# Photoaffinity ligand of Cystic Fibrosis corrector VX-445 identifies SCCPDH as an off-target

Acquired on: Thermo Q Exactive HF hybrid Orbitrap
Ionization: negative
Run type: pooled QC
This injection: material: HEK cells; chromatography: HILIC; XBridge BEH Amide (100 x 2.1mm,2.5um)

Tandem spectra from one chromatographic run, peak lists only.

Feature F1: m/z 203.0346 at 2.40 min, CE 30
<pre>
  203.034|999
  157.015|371
  158.011|240
  129.020|176
  130.016|138
  185.045|130
  182.987|93
  116.995|67
  87.006|60
  115.020|51
  97.066|51
  154.992|41
  141.035|41
  185.027|30
  59.014|22
  183.003|20
  141.950|19
  95.865|17
</pre>

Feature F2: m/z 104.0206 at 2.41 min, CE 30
<pre>
  63.564|999
  53.844|963
</pre>

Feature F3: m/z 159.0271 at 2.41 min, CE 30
<pre>
  131.013|999
  92.996|231
  116.928|176
  68.996|167
  159.027|97
  66.041|80
</pre>

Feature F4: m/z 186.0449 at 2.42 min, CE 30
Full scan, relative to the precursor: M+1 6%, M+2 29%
<pre>
  186.045|999
  114.024|525
  115.020|376
  71.014|48
</pre>

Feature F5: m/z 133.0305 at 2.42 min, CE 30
<pre>
  115.020|999
  108.105|187
  65.548|179
  84.457|177
</pre>

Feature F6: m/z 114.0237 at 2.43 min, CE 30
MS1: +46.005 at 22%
<pre>
  114.024|999
  71.014|76
  52.301|53
  72.561|51
  60.114|47
  87.719|46
  107.490|44
</pre>

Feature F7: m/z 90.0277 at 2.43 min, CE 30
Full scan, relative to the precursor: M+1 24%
<pre>
  90.028|999
  72.017|75
  88.012|37
  62.416|13
  78.249|13
  61.759|11
  67.334|11
  79.370|11
  52.658|10
</pre>

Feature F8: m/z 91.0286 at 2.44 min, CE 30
<pre>
  91.029|999
  89.013|50
  86.199|41
  76.899|39
  86.233|39
  71.382|38
  57.749|36
  50.719|32
</pre>

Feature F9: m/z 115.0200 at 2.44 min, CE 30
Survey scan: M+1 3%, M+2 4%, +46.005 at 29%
<pre>
  115.020|999
  71.014|31
</pre>

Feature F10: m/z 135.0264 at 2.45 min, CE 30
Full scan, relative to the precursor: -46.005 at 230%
<pre>
  115.020|999
  132.969|63
  57.121|57
  61.708|49
</pre>

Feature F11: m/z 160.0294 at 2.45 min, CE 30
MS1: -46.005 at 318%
<pre>
  115.020|999
  114.024|714
  86.969|520
  109.079|485
</pre>

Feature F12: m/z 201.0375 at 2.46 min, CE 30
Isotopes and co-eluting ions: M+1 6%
<pre>
  89.025|999
</pre>

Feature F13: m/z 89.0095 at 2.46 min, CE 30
<pre>
  71.014|999
  87.009|599
  72.993|190
</pre>

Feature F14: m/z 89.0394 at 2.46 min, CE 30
<pre>
  71.014|999
  87.009|651
  72.993|123
</pre>

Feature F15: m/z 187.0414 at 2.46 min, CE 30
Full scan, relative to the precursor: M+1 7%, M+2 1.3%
<pre>
  187.041|999
  115.020|498
  71.014|29
</pre>

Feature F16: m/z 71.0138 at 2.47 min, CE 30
<pre>
  71.014|999
</pre>

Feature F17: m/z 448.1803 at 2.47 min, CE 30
<pre>
  187.041|999
  115.020|98
  108.088|88
  77.947|83
</pre>

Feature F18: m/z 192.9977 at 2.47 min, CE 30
<pre>
  192.999|999
  76.970|152
  152.996|118
  98.079|88
</pre>

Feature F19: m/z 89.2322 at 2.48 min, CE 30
<pre>
  71.014|999
  87.009|556
</pre>

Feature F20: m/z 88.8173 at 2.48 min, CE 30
<pre>
  71.014|999
  87.009|658
  74.006|129
</pre>

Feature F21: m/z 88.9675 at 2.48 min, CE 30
<pre>
  71.014|999
  87.009|621
</pre>

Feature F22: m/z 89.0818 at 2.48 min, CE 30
<pre>
  71.014|999
  87.009|682
</pre>

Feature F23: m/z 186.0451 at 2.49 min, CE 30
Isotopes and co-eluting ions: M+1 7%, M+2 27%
<pre>
  186.045|999
  114.024|458
  115.020|308
  71.014|47
</pre>

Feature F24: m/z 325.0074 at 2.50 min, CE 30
<pre>
  234.976|999
  303.345|513
  304.983|339
  264.990|287
  91.095|262
  256.987|232
  143.992|221
  66.948|193
</pre>

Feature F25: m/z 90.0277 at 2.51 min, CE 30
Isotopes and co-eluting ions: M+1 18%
<pre>
  90.028|999
  72.017|56
  88.012|30
  61.518|13
</pre>

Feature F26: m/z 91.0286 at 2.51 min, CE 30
<pre>
  91.029|999
  89.013|34
  73.018|29
  71.014|17
</pre>

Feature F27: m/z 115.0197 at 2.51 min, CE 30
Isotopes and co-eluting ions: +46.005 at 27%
<pre>
  115.020|999
  71.014|18
  54.055|15
  96.895|14
</pre>

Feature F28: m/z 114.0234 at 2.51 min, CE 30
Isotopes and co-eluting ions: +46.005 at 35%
<pre>
  114.024|999
  72.763|58
</pre>

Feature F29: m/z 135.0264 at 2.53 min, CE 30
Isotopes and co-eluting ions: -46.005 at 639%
<pre>
  115.020|999
  108.894|60
  86.039|50
</pre>

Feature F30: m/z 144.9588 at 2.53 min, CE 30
<pre>
  104.996|999
  112.462|570
  137.957|532
  109.898|518
  62.605|515
</pre>
